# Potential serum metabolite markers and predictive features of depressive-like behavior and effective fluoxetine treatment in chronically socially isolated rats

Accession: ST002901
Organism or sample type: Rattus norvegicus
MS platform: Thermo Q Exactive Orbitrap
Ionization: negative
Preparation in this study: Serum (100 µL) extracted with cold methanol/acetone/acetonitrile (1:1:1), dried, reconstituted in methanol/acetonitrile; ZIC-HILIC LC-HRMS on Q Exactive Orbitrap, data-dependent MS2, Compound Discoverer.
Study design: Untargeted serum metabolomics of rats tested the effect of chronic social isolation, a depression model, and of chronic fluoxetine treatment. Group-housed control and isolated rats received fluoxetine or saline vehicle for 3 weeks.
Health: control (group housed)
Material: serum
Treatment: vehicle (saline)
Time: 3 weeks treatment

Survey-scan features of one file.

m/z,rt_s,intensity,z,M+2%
692.1089,281,6.5e4,1,-
211.9683,281,5.4e4,-,-
211.9835,281,5.1e4,-,-
74.6775,281,4.7e4,-,-
327.0446,281,4.2e4,-,-
212.0349,281,3.9e4,-,-
210.9945,281,3.3e4,-,-
486.9335,281,3.2e4,-,-
312.0948,281,2.9e4,-,-
660.0036,281,2.4e4,-,-
310.1158,281,2.3e4,-,-
80.9647,281,1.6e4,-,-
91.9744,281,1.6e4,-,-
170.8342,281,1.1e4,-,-
211.9863,284,7.3e4,-,-
677.0303,284,4.8e4,-,-
445.0011,284,3.3e4,-,-
398.9356,284,3.0e4,-,-
115.0162,284,2.9e4,-,-
462.9675,284,2.8e4,-,-
504.9682,284,2.3e4,-,-
124.9561,284,1.3e4,-,-
510.0706,284,1.1e4,-,-
137.0367,288,3.8e5,1,-
446.9936,288,3.0e5,1,7
387.0504,288,1.7e5,1,-
203.0375,288,8.7e4,-,-
431.0763,288,5.2e4,-,-
350.0451,288,4.8e4,-,-
108.0467,288,3.4e4,-,-
498.1008,288,2.2e4,-,-
512.0852,288,2.1e4,-,-
347.9852,288,2.1e4,-,-
714.2734,288,2.1e4,-,-
158.0468,288,1.7e4,-,-
185.1190,288,1.2e4,-,-
218.0674,291,1.5e5,-,-
299.0770,291,9.1e4,-,-
246.9916,291,4.7e4,-,-
269.9608,291,3.8e4,-,-
93.0466,291,3.6e4,-,-
206.0134,291,3.3e4,-,-
261.0783,291,1.6e4,-,-
297.0615,291,1.4e4,-,-
172.0625,291,1.1e4,-,-
88.0410,291,8.7e3,-,-
89.0279,294,1.6e5,-,-
130.0521,294,1.3e5,-,-
296.9797,294,8.6e4,-,-
199.0386,294,5.2e4,-,-
454.0560,294,4.5e4,-,-
173.0575,294,4.3e4,-,-
567.3172,294,3.0e4,-,-
293.1241,294,2.7e4,-,-
536.0798,294,2.7e4,-,-
114.0209,294,2.4e4,-,-
201.0354,294,2.0e4,-,-
410.0167,294,1.9e4,-,-
399.1043,294,1.2e4,-,-
80.9752,294,9.8e3,-,-
134.0485,298,2.1e5,-,-
294.1017,298,8.2e4,-,-
259.0182,298,4.1e4,-,-
156.0314,298,2.8e4,-,-
375.1945,298,1.9e4,-,-
277.0828,298,1.6e4,-,-
112.0417,298,1.2e4,-,-
531.1499,298,1.1e4,-,-
304.0422,301,1.3e5,1,-
323.0707,301,1.3e5,1,-
553.3016,301,9.1e4,1,-
220.9766,301,4.3e4,-,-
248.0775,301,3.8e4,-,-
402.9507,301,2.8e4,-,-
404.9476,301,2.5e4,-,-
439.1608,301,2.3e4,-,-
260.0022,301,2.1e4,-,-
512.2685,301,2.1e4,-,-
386.0662,301,2.0e4,-,-
189.9978,301,1.5e4,-,-
297.1529,301,1.2e4,-,-
232.0075,301,1.2e4,-,-
191.0107,301,1.0e4,-,-
193.0362,301,9.3e3,-,-
230.9971,304,3.2e5,1,4
185.0229,304,2.2e5,1,30
195.0517,304,1.5e5,1,-
188.0031,304,1.1e5,-,-
176.0184,304,9.6e4,-,-
71.0139,304,8.7e4,-,-
146.9671,304,6.6e4,-,-
277.0230,304,5.9e4,-,-
63.7466,304,5.1e4,-,-
239.0775,304,5.0e4,-,-
417.0785,304,4.8e4,-,-
212.0414,304,3.4e4,-,-
89.0482,304,3.4e4,-,-
152.0034,304,3.0e4,-,-
162.0240,304,2.7e4,-,-
200.0029,304,2.2e4,-,-
279.0202,304,1.8e4,-,-
886.5535,304,1.7e4,1,-
417.1767,304,1.3e4,-,-
232.0831,304,1.3e4,-,-
223.0649,304,1.3e4,-,-
531.8542,304,1.3e4,-,-
378.1592,304,1.2e4,-,-
339.9589,304,1.1e4,-,-
115.0051,308,2.8e4,-,-
348.1121,308,1.9e4,-,-
400.0826,308,1.5e4,-,-
373.1138,308,1.4e4,-,-
263.0579,308,1.3e4,-,-
252.9788,308,1.2e4,-,-
353.2001,308,1.2e4,-,-
129.9769,308,1.0e4,-,-
174.0028,308,9.6e3,-,-
100.9059,308,8.3e3,-,-
246.0665,308,8.3e3,-,-
308.0735,311,5.0e5,1,-
335.1096,311,1.8e5,1,-
458.0875,311,1.1e5,1,-
250.0682,311,1.0e5,-,-
265.0828,311,9.1e4,1,-
186.0416,311,7.7e4,-,-
305.0335,311,7.5e4,1,-
351.1045,311,7.0e4,-,-
433.1576,311,5.6e4,-,-
145.0630,311,4.9e4,-,-
272.0501,311,3.7e4,-,-
125.0733,311,3.6e4,-,-
93.0101,311,3.3e4,-,-
365.1200,311,2.9e4,-,-
127.0526,311,2.8e4,-,-
569.1557,311,2.6e4,-,-
421.1102,311,2.3e4,-,-
169.0628,311,2.1e4,-,-
177.0299,311,1.7e4,-,-
121.9454,311,1.6e4,-,-
143.0837,311,1.6e4,-,-
262.0754,311,1.4e4,-,-
406.9818,311,1.4e4,-,-
167.0359,311,1.4e4,-,-
392.1134,311,1.3e4,-,-
173.0074,311,1.1e4,-,-
99.0461,311,9.7e3,-,-
325.0961,311,9.7e3,-,-
304.0854,311,9.7e3,-,-
225.0466,311,9.3e3,-,-
247.0282,311,9.2e3,-,-
277.0739,311,9.2e3,-,-
157.0282,314,2.9e5,-,-
112.9870,314,2.9e5,-,-
245.1143,314,2.8e5,1,3
122.9771,314,1.9e5,-,-
167.0571,314,1.6e5,-,-
219.0686,314,1.3e5,-,-
132.0315,314,1.1e5,-,-
159.0254,314,9.1e4,-,-
235.0634,314,5.4e4,-,-
431.0975,314,3.5e4,-,-
223.0498,314,3.1e4,-,-
218.0723,314,3.0e4,-,-
438.1265,314,2.5e4,-,-
155.0474,314,2.3e4,-,-
308.1095,314,2.2e4,-,-
230.0674,314,2.2e4,-,-
236.0605,314,2.1e4,-,-
255.0882,314,1.9e4,-,-
190.0729,314,1.9e4,-,-
339.0541,314,1.8e4,-,-
129.0400,314,1.2e4,-,-
393.1304,314,1.2e4,-,-
249.0793,314,1.1e4,-,-
149.0351,314,1.1e4,-,-
187.0620,314,1.0e4,-,-
124.0164,314,1.0e4,-,-
197.0073,314,9.8e3,-,-
116.9085,318,1.8e5,-,-
411.1079,318,5.6e4,-,-
119.9483,318,4.7e4,-,-
146.0292,318,4.6e4,-,-
211.0829,318,4.5e4,-,-
234.0079,318,3.1e4,-,-
539.2860,318,3.0e4,-,-
421.1362,318,2.8e4,-,-
263.0773,318,2.3e4,-,-
153.0205,318,2.2e4,-,-
133.0153,318,1.6e4,-,-
269.1141,318,1.6e4,-,-
323.0599,318,1.5e4,-,-
150.9925,318,1.3e4,-,-
281.0907,318,1.2e4,-,-
165.0236,318,9.2e3,-,-
92.9286,321,3.4e4,-,-
206.0498,321,2.7e4,-,-
94.9258,321,2.6e4,-,-
343.1398,321,2.3e4,-,-
165.0777,321,2.1e4,-,-
89.0361,321,1.9e4,-,-
